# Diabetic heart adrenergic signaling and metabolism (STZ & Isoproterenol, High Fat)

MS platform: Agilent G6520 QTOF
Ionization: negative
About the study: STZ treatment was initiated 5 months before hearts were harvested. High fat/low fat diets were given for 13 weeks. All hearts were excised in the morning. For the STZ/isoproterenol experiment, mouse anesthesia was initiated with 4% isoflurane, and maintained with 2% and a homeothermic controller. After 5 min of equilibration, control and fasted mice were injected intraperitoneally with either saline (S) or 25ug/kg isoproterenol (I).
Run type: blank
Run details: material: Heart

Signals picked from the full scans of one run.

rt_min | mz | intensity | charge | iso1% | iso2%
9.06 | 708.737 | 1.7e3 | - | - | -
9.06 | 861.535 | 1.6e3 | - | - | -
9.06 | 690.874 | 1.5e3 | - | - | -
9.06 | 772.737 | 1.4e3 | - | - | -
9.07 | 378.914 | 3.6e3 | - | - | -
9.07 | 566.874 | 3.1e3 | - | - | -
9.07 | 246.887 | 2.6e3 | - | - | -
9.07 | 258.916 | 2.4e3 | - | - | -
9.07 | 887.544 | 2.0e3 | - | - | -
9.07 | 528.714 | 1.9e3 | - | - | -
9.07 | 858.571 | 1.6e3 | - | - | -
9.07 | 924.535 | 1.5e3 | - | - | -
9.07 | 710.728 | 1.5e3 | - | - | -
9.09 | 253.019 | 2.0e3 | - | - | -
9.11 | 416.946 | 2.6e3 | - | - | -
9.11 | 386.845 | 2.0e3 | - | - | -
9.11 | 720.686 | 1.7e3 | - | - | -
9.11 | 306.988 | 1.6e3 | - | - | -
9.12 | 275.000 | 4.7e3 | - | - | -
9.12 | 296.914 | 4.5e3 | - | - | -
9.12 | 626.766 | 1.8e3 | - | - | -
9.12 | 151.017 | 1.6e3 | - | - | -
9.12 | 478.794 | 1.6e3 | - | - | -
9.12 | 932.535 | 1.5e3 | - | - | -
9.12 | 835.527 | 1.4e3 | - | - | -
9.12 | 884.573 | 1.4e3 | - | - | -
9.12 | 1012.499 | 1.3e3 | - | - | -
9.14 | 516.930 | 2.3e3 | - | - | -
9.14 | 207.058 | 1.7e3 | - | - | -
9.14 | 388.990 | 1.7e3 | - | - | -
9.14 | 308.915 | 1.7e3 | - | - | -
9.14 | 778.638 | 1.6e3 | - | - | -
9.14 | 914.525 | 1.4e3 | - | - | -
9.14 | 598.762 | 1.4e3 | - | - | -
9.16 | 550.843 | 3.0e3 | - | - | -
9.16 | 310.908 | 2.4e3 | - | - | -
9.16 | 528.954 | 2.2e3 | - | - | -
9.16 | 586.751 | 2.0e3 | - | - | -
9.16 | 562.793 | 1.9e3 | - | - | -
9.16 | 709.918 | 1.9e3 | - | - | -
9.16 | 480.873 | 1.9e3 | - | - | -
9.16 | 474.972 | 1.9e3 | - | - | -
9.16 | 868.538 | 1.8e3 | - | - | -
9.16 | 656.801 | 1.8e3 | - | - | -
9.16 | 894.557 | 1.7e3 | - | - | -
9.16 | 380.829 | 1.4e3 | - | - | -
9.16 | 834.615 | 1.4e3 | - | - | -
9.17 | 282.881 | 4.6e3 | - | - | -
9.17 | 842.565 | 4.3e3 | - | - | -
9.17 | 504.836 | 3.1e3 | - | - | -
9.17 | 334.942 | 2.5e3 | - | - | -
9.17 | 462.827 | 2.3e3 | - | - | -
9.17 | 414.957 | 2.1e3 | - | - | -
9.17 | 702.627 | 1.6e3 | - | - | -
9.19 | 316.875 | 2.7e3 | - | - | -
9.19 | 574.888 | 2.5e3 | - | - | -
9.19 | 848.563 | 1.8e3 | - | - | -
9.19 | 656.886 | 1.8e3 | - | - | -
9.19 | 610.881 | 1.8e3 | - | - | -
9.19 | 584.921 | 1.7e3 | - | - | -
9.19 | 478.881 | 1.7e3 | - | - | -
9.19 | 798.607 | 1.7e3 | - | - | -
9.19 | 164.970 | 1.6e3 | - | - | -
9.19 | 634.840 | 1.4e3 | - | - | -
9.19 | 988.479 | 1.4e3 | - | - | -
9.21 | 340.919 | 4.0e3 | - | - | -
9.21 | 774.530 | 3.3e3 | - | - | -
9.21 | 502.840 | 3.1e3 | - | - | -
9.21 | 332.956 | 3.0e3 | - | - | -
9.21 | 460.829 | 2.7e3 | - | - | -
9.21 | 470.841 | 1.9e3 | - | - | -
9.21 | 478.798 | 1.8e3 | - | - | -
9.21 | 604.754 | 1.7e3 | - | - | -
9.21 | 936.488 | 1.4e3 | - | - | -
9.21 | 926.528 | 1.4e3 | - | - | -
9.22 | 192.996 | 5.7e3 | - | - | -
9.22 | 450.956 | 4.0e3 | - | - | -
9.22 | 335.019 | 2.6e3 | - | - | -
9.22 | 392.905 | 2.3e3 | - | - | -
9.22 | 846.570 | 2.1e3 | - | - | -
9.22 | 426.831 | 1.7e3 | - | - | -
9.22 | 310.973 | 1.6e3 | - | - | -
9.22 | 692.628 | 1.6e3 | - | - | -
9.22 | 908.517 | 1.4e3 | - | - | -
9.24 | 270.953 | 2.5e3 | - | - | -
9.24 | 800.567 | 1.7e3 | - | - | -
9.24 | 850.540 | 1.7e3 | - | - | -
9.24 | 578.716 | 1.6e3 | - | - | -
9.24 | 876.535 | 1.6e3 | - | - | -
9.24 | 860.535 | 1.6e3 | - | - | -
9.24 | 970.487 | 1.5e3 | - | - | -
9.24 | 166.940 | 1.4e3 | - | - | -
9.26 | 250.956 | 3.7e3 | - | - | -
9.26 | 586.832 | 2.2e3 | - | - | -
9.26 | 614.734 | 1.9e3 | - | - | -
9.26 | 866.538 | 1.9e3 | - | - | -
9.26 | 826.582 | 1.6e3 | - | - | -
9.26 | 942.510 | 1.5e3 | - | - | -
9.26 | 806.570 | 1.5e3 | - | - | -
9.27 | 131.075 | 3.5e3 | - | - | -
9.27 | 380.907 | 2.8e3 | - | - | -
9.27 | 392.900 | 2.5e3 | - | - | -
9.27 | 232.992 | 2.0e3 | - | - | -
9.27 | 448.871 | 1.9e3 | - | - | -
9.27 | 868.519 | 1.9e3 | 1 | 70 | 86
9.27 | 836.568 | 1.8e3 | - | - | -
9.27 | 672.704 | 1.8e3 | - | - | -
9.27 | 902.532 | 1.7e3 | - | - | -
9.27 | 620.722 | 1.7e3 | - | - | -
9.27 | 898.539 | 1.6e3 | - | - | -
9.27 | 728.663 | 1.6e3 | - | - | -
9.27 | 924.517 | 1.5e3 | - | - | -
9.29 | 221.001 | 4.6e3 | - | - | -
9.29 | 416.940 | 2.2e3 | - | - | -
9.29 | 848.542 | 1.9e3 | - | - | -
9.29 | 504.756 | 1.8e3 | - | - | -
9.29 | 498.938 | 1.7e3 | - | - | -
9.29 | 896.537 | 1.7e3 | - | - | -
9.29 | 346.904 | 1.6e3 | - | - | -
9.29 | 470.749 | 1.5e3 | - | - | -
9.29 | 796.570 | 1.4e3 | - | - | -
9.31 | 844.566 | 2.5e3 | - | - | -
9.31 | 528.709 | 2.0e3 | - | - | -
9.31 | 252.952 | 2.0e3 | - | - | -
9.31 | 610.872 | 1.7e3 | - | - | -
9.31 | 87.004 | 1.7e3 | - | - | -
9.31 | 838.570 | 1.6e3 | - | - | -
9.31 | 852.544 | 1.5e3 | - | - | -
9.31 | 562.873 | 1.5e3 | - | - | -
9.31 | 694.638 | 1.4e3 | - | - | -
9.32 | 340.838 | 3.3e3 | - | - | -
9.32 | 422.836 | 2.7e3 | - | - | -
9.32 | 416.937 | 2.5e3 | - | - | -
9.32 | 146.056 | 2.4e3 | - | - | -
9.32 | 861.527 | 2.3e3 | - | - | -
9.32 | 626.660 | 2.2e3 | - | - | -
9.32 | 662.717 | 2.1e3 | - | - | -
9.32 | 894.528 | 1.7e3 | - | - | -
9.32 | 656.717 | 1.6e3 | - | - | -
9.34 | 398.874 | 2.3e3 | - | - | -
9.34 | 174.079 | 2.3e3 | - | - | -
9.34 | 602.733 | 2.1e3 | - | - | -
9.34 | 390.913 | 1.8e3 | - | - | -
9.34 | 484.783 | 1.8e3 | - | - | -
9.34 | 752.581 | 1.7e3 | - | - | -
9.34 | 486.780 | 1.7e3 | - | - | -
9.34 | 854.563 | 1.6e3 | - | - | -
9.34 | 686.639 | 1.6e3 | - | - | -
9.34 | 536.753 | 1.4e3 | - | - | -
9.34 | 518.860 | 1.4e3 | - | - | -
9.34 | 448.786 | 1.4e3 | - | - | -
9.36 | 792.532 | 2.2e3 | - | - | -
9.36 | 404.947 | 2.0e3 | - | - | -
9.36 | 750.588 | 1.9e3 | - | - | -
9.36 | 1032.419 | 1.5e3 | - | - | -
9.36 | 866.524 | 1.5e3 | - | - | -
9.36 | 644.705 | 1.4e3 | - | - | -
9.36 | 550.755 | 1.4e3 | - | - | -
9.36 | 664.685 | 1.4e3 | - | - | -
9.37 | 298.912 | 3.1e3 | - | - | -
9.37 | 610.794 | 1.7e3 | - | - | -
9.37 | 786.594 | 1.4e3 | - | - | -
9.37 | 306.991 | 1.4e3 | - | - | -
9.39 | 586.662 | 2.8e3 | - | - | -
9.39 | 775.530 | 2.1e3 | - | - | -
9.39 | 396.881 | 2.0e3 | - | - | -
9.39 | 740.626 | 2.0e3 | - | - | -
9.39 | 870.489 | 1.9e3 | - | - | -
9.39 | 876.492 | 1.8e3 | - | - | -
9.39 | 584.838 | 1.8e3 | - | - | -
9.39 | 754.563 | 1.8e3 | - | - | -
9.39 | 496.799 | 1.8e3 | - | - | -
9.39 | 444.801 | 1.8e3 | - | - | -
9.39 | 322.869 | 1.7e3 | - | - | -
9.39 | 506.749 | 1.5e3 | - | - | -
9.41 | 402.875 | 3.0e3 | - | - | -
9.41 | 314.879 | 2.9e3 | - | - | -
9.41 | 420.840 | 2.8e3 | - | - | -
9.41 | 819.533 | 2.3e3 | - | - | -
9.41 | 208.946 | 2.2e3 | - | - | -
9.41 | 624.708 | 2.1e3 | - | - | -
9.41 | 284.873 | 2.0e3 | - | - | -
9.41 | 856.548 | 2.0e3 | - | - | -
9.41 | 662.695 | 1.9e3 | - | - | -
9.41 | 906.501 | 1.8e3 | - | - | -
9.41 | 552.746 | 1.8e3 | - | - | -
9.41 | 538.743 | 1.7e3 | - | - | -
9.41 | 858.536 | 1.7e3 | - | - | -
9.41 | 900.515 | 1.6e3 | - | - | -
9.41 | 526.720 | 1.6e3 | - | - | -
9.41 | 526.799 | 1.5e3 | - | - | -
9.41 | 310.974 | 1.5e3 | - | - | -
9.42 | 205.005 | 3.4e3 | - | - | -
9.42 | 224.992 | 2.6e3 | - | - | -
9.42 | 480.792 | 2.3e3 | - | - | -
9.42 | 634.663 | 2.2e3 | - | - | -
9.42 | 438.848 | 2.2e3 | - | - | -
9.42 | 702.609 | 1.8e3 | - | - | -
9.42 | 306.841 | 1.8e3 | - | - | -
9.42 | 610.708 | 1.7e3 | - | - | -
9.42 | 342.908 | 1.7e3 | - | - | -
9.42 | 600.763 | 1.6e3 | - | - | -
9.42 | 622.711 | 1.6e3 | - | - | -
9.42 | 498.806 | 1.5e3 | - | - | -
9.42 | 920.473 | 1.4e3 | - | - | -
9.44 | 774.519 | 4.2e3 | - | - | -
9.44 | 644.627 | 2.4e3 | - | - | -
9.44 | 861.514 | 2.4e3 | 1 | 85 | -
9.44 | 310.906 | 2.4e3 | - | - | -
9.44 | 486.866 | 2.3e3 | - | - | -
9.44 | 450.862 | 2.2e3 | - | - | -
9.44 | 816.530 | 1.9e3 | - | - | -
9.44 | 564.759 | 1.8e3 | - | - | -
9.44 | 850.519 | 1.7e3 | - | - | -
9.44 | 592.728 | 1.6e3 | - | - | -
9.44 | 800.551 | 1.6e3 | - | - | -
9.44 | 928.460 | 1.5e3 | - | - | -
9.44 | 904.500 | 1.4e3 | - | - | -
9.46 | 226.913 | 3.3e3 | - | - | -
9.46 | 274.868 | 2.9e3 | - | - | -
9.46 | 638.628 | 2.3e3 | - | - | -
9.46 | 362.802 | 2.2e3 | - | - | -
9.46 | 658.580 | 2.2e3 | - | - | -
9.46 | 714.548 | 2.0e3 | - | - | -
9.46 | 752.566 | 1.9e3 | - | - | -
9.46 | 744.587 | 1.9e3 | - | - | -
9.46 | 868.501 | 1.8e3 | - | - | -
9.46 | 612.701 | 1.8e3 | - | - | -
9.46 | 880.473 | 1.7e3 | - | - | -
9.46 | 556.746 | 1.6e3 | - | - | -
9.46 | 354.866 | 1.6e3 | - | - | -
9.46 | 804.543 | 1.6e3 | - | - | -
9.46 | 936.441 | 1.6e3 | - | - | -
9.46 | 274.911 | 1.6e3 | - | - | -
9.46 | 484.668 | 1.5e3 | - | - | -
9.46 | 892.512 | 1.5e3 | - | - | -
9.46 | 468.762 | 1.4e3 | - | - | -
9.47 | 636.634 | 2.4e3 | - | - | -
9.47 | 286.870 | 2.0e3 | - | - | -
9.47 | 976.427 | 1.7e3 | - | - | -
9.47 | 720.650 | 1.7e3 | - | - | -
9.47 | 866.513 | 1.6e3 | - | - | -
9.47 | 742.607 | 1.6e3 | - | - | -
9.47 | 253.019 | 1.5e3 | - | - | -
9.47 | 506.748 | 1.4e3 | - | - | -
9.49 | 820.515 | 3.1e3 | - | - | -
9.49 | 304.844 | 2.6e3 | - | - | -
9.49 | 368.865 | 2.2e3 | - | - | -
9.49 | 342.831 | 2.0e3 | - | - | -
9.49 | 848.524 | 1.9e3 | - | - | -
9.49 | 506.828 | 1.7e3 | - | - | -
9.49 | 446.800 | 1.7e3 | - | - | -
9.49 | 404.788 | 1.7e3 | - | - | -
9.49 | 396.798 | 1.6e3 | - | - | -
9.49 | 562.787 | 1.4e3 | - | - | -
9.51 | 878.468 | 2.1e3 | - | - | -
9.51 | 694.609 | 1.8e3 | - | - | -
9.51 | 810.527 | 1.7e3 | - | - | -
9.51 | 980.405 | 1.7e3 | - | - | -
9.51 | 470.746 | 1.6e3 | - | - | -
9.52 | 704.584 | 2.4e3 | - | - | -
9.52 | 764.523 | 2.0e3 | - | - | -
9.52 | 544.622 | 1.8e3 | - | - | -
9.52 | 290.836 | 1.6e3 | - | - | -
9.52 | 882.437 | 1.6e3 | - | - | -
9.52 | 366.872 | 1.6e3 | - | - | -
9.52 | 858.515 | 1.5e3 | - | - | -
9.52 | 652.679 | 1.5e3 | - | - | -
9.54 | 378.899 | 2.9e3 | - | - | -
9.54 | 646.616 | 2.4e3 | - | - | -
9.54 | 482.694 | 2.3e3 | - | - | -
9.54 | 640.620 | 2.2e3 | - | - | -
9.54 | 702.586 | 2.0e3 | - | - | -
9.54 | 780.451 | 2.0e3 | - | - | -
9.54 | 808.534 | 1.8e3 | - | - | -
9.54 | 152.926 | 1.6e3 | - | - | -
9.54 | 650.677 | 1.5e3 | - | - | -
9.56 | 504.836 | 2.5e3 | - | - | -
9.56 | 634.652 | 2.0e3 | - | - | -
9.56 | 775.520 | 1.9e3 | - | - | -
9.56 | 792.522 | 1.8e3 | - | - | -
9.56 | 398.795 | 1.7e3 | - | - | -
9.56 | 812.501 | 1.7e3 | - | - | -
9.56 | 870.471 | 1.5e3 | - | - | -
9.56 | 906.474 | 1.5e3 | - | - | -
9.56 | 207.056 | 1.5e3 | - | - | -
9.56 | 450.787 | 1.5e3 | - | - | -
9.56 | 542.736 | 1.5e3 | - | - | -
9.56 | 448.789 | 1.4e3 | - | - | -
9.57 | 338.841 | 3.8e3 | - | - | -
9.57 | 528.687 | 2.3e3 | - | - | -
9.57 | 502.840 | 2.2e3 | - | - | -
9.57 | 460.748 | 2.1e3 | - | - | -
9.57 | 392.904 | 1.9e3 | - | - | -
9.57 | 834.446 | 1.8e3 | - | - | -
9.57 | 822.497 | 1.8e3 | - | - | -
9.57 | 794.520 | 1.5e3 | - | - | -
9.57 | 536.745 | 1.4e3 | - | - | -
9.59 | 228.911 | 2.4e3 | - | - | -
9.59 | 292.833 | 2.3e3 | - | - | -
9.59 | 306.838 | 1.8e3 | - | - | -
9.59 | 584.674 | 1.7e3 | - | - | -
9.59 | 522.701 | 1.6e3 | - | - | -
9.59 | 946.379 | 1.5e3 | - | - | -
9.59 | 928.428 | 1.5e3 | - | - | -
9.59 | 486.773 | 1.5e3 | - | - | -
9.61 | 272.870 | 3.0e3 | - | - | -
9.61 | 536.668 | 2.7e3 | - | - | -
9.61 | 770.491 | 2.5e3 | - | - | -
9.61 | 704.573 | 2.3e3 | - | - | -
9.61 | 462.746 | 2.3e3 | - | - | -
9.61 | 298.912 | 2.3e3 | - | - | -
9.61 | 996.356 | 1.8e3 | - | - | -
9.61 | 880.456 | 1.8e3 | - | - | -
9.61 | 822.483 | 1.6e3 | - | - | -
9.61 | 426.825 | 1.6e3 | - | - | -
9.61 | 628.653 | 1.5e3 | - | - | -
9.61 | 944.372 | 1.4e3 | - | - | -
9.61 | 860.493 | 1.4e3 | - | - | -
9.62 | 654.584 | 3.7e3 | - | - | -
9.62 | 638.616 | 3.1e3 | - | - | -
9.62 | 238.874 | 2.9e3 | - | - | -
9.62 | 580.664 | 2.2e3 | - | - | -
9.62 | 470.703 | 2.0e3 | - | - | -
9.62 | 624.672 | 1.9e3 | - | - | -
9.62 | 470.756 | 1.6e3 | - | - | -
9.62 | 456.753 | 1.5e3 | - | - | -
9.64 | 200.880 | 4.7e3 | - | - | -
9.64 | 318.790 | 4.0e3 | - | - | -
9.64 | 260.834 | 3.5e3 | - | - | -
9.64 | 646.585 | 2.7e3 | - | - | -
9.64 | 780.462 | 2.5e3 | - | - | -
9.64 | 298.828 | 2.4e3 | - | - | -
9.64 | 878.448 | 2.0e3 | - | - | -
9.64 | 744.568 | 1.4e3 | - | - | -
9.64 | 582.664 | 1.4e3 | - | - | -
9.66 | 540.659 | 4.0e3 | - | - | -
9.66 | 596.626 | 3.7e3 | - | - | -
9.66 | 714.535 | 2.8e3 | - | - | -
9.66 | 768.503 | 2.6e3 | - | - | -
9.66 | 310.902 | 2.3e3 | - | - | -
9.66 | 644.618 | 2.2e3 | - | - | -
9.66 | 518.706 | 2.2e3 | - | - | -
9.66 | 762.513 | 2.1e3 | - | - | -
9.66 | 824.468 | 1.9e3 | - | - | -
9.66 | 948.365 | 1.7e3 | - | - | -
9.66 | 752.545 | 1.7e3 | - | - | -
9.66 | 720.510 | 1.7e3 | - | - | -
9.66 | 436.835 | 1.7e3 | - | - | -
9.66 | 756.521 | 1.6e3 | - | - | -
9.66 | 718.530 | 1.5e3 | - | - | -
9.66 | 562.701 | 1.4e3 | - | - | -
9.67 | 530.662 | 3.6e3 | - | - | -
9.67 | 650.576 | 2.5e3 | - | - | -
9.67 | 364.797 | 2.3e3 | - | - | -
9.67 | 819.514 | 2.1e3 | - | - | -
9.67 | 402.790 | 1.8e3 | - | - | -
9.67 | 634.632 | 1.8e3 | - | - | -
9.67 | 566.706 | 1.8e3 | - | - | -
9.67 | 1008.312 | 1.8e3 | - | - | -
9.67 | 876.456 | 1.8e3 | - | - | -
9.67 | 942.357 | 1.4e3 | - | - | -
9.67 | 698.564 | 1.4e3 | - | - | -
9.69 | 480.710 | 3.8e3 | - | - | -
9.69 | 832.459 | 2.4e3 | - | - | -
9.69 | 786.456 | 2.1e3 | - | - | -
9.69 | 706.541 | 2.0e3 | - | - | -
9.69 | 416.740 | 1.9e3 | - | - | -
9.69 | 892.414 | 1.8e3 | - | - | -
9.69 | 800.519 | 1.5e3 | - | - | -
9.69 | 476.696 | 1.5e3 | - | - | -
9.70 | 430.708 | 3.0e3 | - | - | -
9.70 | 422.752 | 3.0e3 | - | - | -
9.70 | 240.871 | 2.4e3 | - | - | -
9.70 | 716.526 | 2.3e3 | - | - | -
9.70 | 830.456 | 2.1e3 | - | - | -
9.70 | 480.783 | 1.8e3 | - | - | -
9.70 | 640.609 | 1.8e3 | - | - | -
9.70 | 612.581 | 1.7e3 | - | - | -
9.70 | 378.830 | 1.5e3 | - | - | -
9.70 | 380.827 | 1.4e3 | - | - | -
9.72 | 598.618 | 4.2e3 | - | - | -
9.72 | 588.616 | 3.7e3 | - | - | -
9.72 | 636.619 | 2.8e3 | - | - | -
9.72 | 478.715 | 2.6e3 | - | - | -
9.72 | 580.654 | 2.3e3 | - | - | -
9.72 | 534.653 | 2.2e3 | - | - | -
9.72 | 224.923 | 2.1e3 | - | - | -
9.72 | 890.412 | 1.8e3 | - | - | -
9.72 | 898.365 | 1.6e3 | - | - | -
9.72 | 816.489 | 1.4e3 | - | - | -
9.72 | 844.536 | 1.4e3 | - | - | -
9.74 | 538.668 | 4.7e3 | - | - | -
9.74 | 656.578 | 4.2e3 | - | - | -
9.74 | 540.642 | 3.8e3 | - | - | -
9.74 | 532.656 | 3.5e3 | - | - | -
9.74 | 652.581 | 2.8e3 | - | - | -
9.74 | 664.535 | 2.8e3 | - | - | -
9.74 | 520.704 | 2.7e3 | - | - | -
9.74 | 712.541 | 2.4e3 | - | - | -
